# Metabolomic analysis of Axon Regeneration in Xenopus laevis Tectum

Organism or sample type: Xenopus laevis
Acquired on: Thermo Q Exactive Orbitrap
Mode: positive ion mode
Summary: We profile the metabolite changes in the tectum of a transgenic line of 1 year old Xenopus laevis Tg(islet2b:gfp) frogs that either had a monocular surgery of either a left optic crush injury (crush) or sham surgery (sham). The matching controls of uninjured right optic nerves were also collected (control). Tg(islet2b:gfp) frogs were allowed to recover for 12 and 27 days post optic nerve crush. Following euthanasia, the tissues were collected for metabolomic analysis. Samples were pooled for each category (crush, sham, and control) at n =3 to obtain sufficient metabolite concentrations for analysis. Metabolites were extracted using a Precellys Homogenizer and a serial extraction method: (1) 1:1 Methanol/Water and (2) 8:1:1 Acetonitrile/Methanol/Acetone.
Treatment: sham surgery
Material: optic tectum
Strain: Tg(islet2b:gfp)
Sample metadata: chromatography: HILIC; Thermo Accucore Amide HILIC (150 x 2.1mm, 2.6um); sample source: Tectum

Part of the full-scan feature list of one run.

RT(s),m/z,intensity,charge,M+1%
23,90.0916,2.0e5,-,-
23,462.2965,1.9e5,-,-
23,529.2697,1.9e5,-,-
23,434.2652,1.8e5,-,-
23,485.2442,1.7e5,-,-
23,366.3354,1.7e5,-,-
23,88.0760,1.7e5,-,-
23,703.3770,1.7e5,-,-
23,405.0517,1.7e5,-,-
23,145.1695,1.6e5,-,-
24,118.0862,8.7e5,-,-
24,337.1451,5.8e5,-,-
24,208.1173,4.7e5,-,-
24,215.1247,4.2e5,-,-
24,308.2419,4.0e5,-,-
24,240.1797,3.8e5,-,-
24,121.0161,2.4e5,-,-
24,336.2731,2.2e5,-,-
24,564.3571,1.9e5,-,-
24,239.1481,1.9e5,-,-
29,132.1017,1.9e6,-,-
29,346.3093,1.8e6,-,-
29,328.2319,1.6e6,-,-
29,118.0862,1.5e6,-,-
29,228.2680,1.4e6,1,20
29,349.1821,1.4e6,-,-
29,318.2782,1.4e6,-,-
29,116.1070,1.3e6,-,-
29,153.1382,1.3e6,-,-
29,340.3200,1.3e6,1,25
29,365.1561,1.2e6,-,-
29,337.1452,1.2e6,-,-
29,296.2938,1.1e6,-,-
29,326.3771,1.1e6,-,-
29,277.1132,1.1e6,1,21
29,196.2054,1.1e6,-,-
29,144.9818,1.1e6,-,-
29,597.3381,1.0e6,1,33
29,368.3512,1.0e6,-,-
29,393.2081,1.0e6,-,-
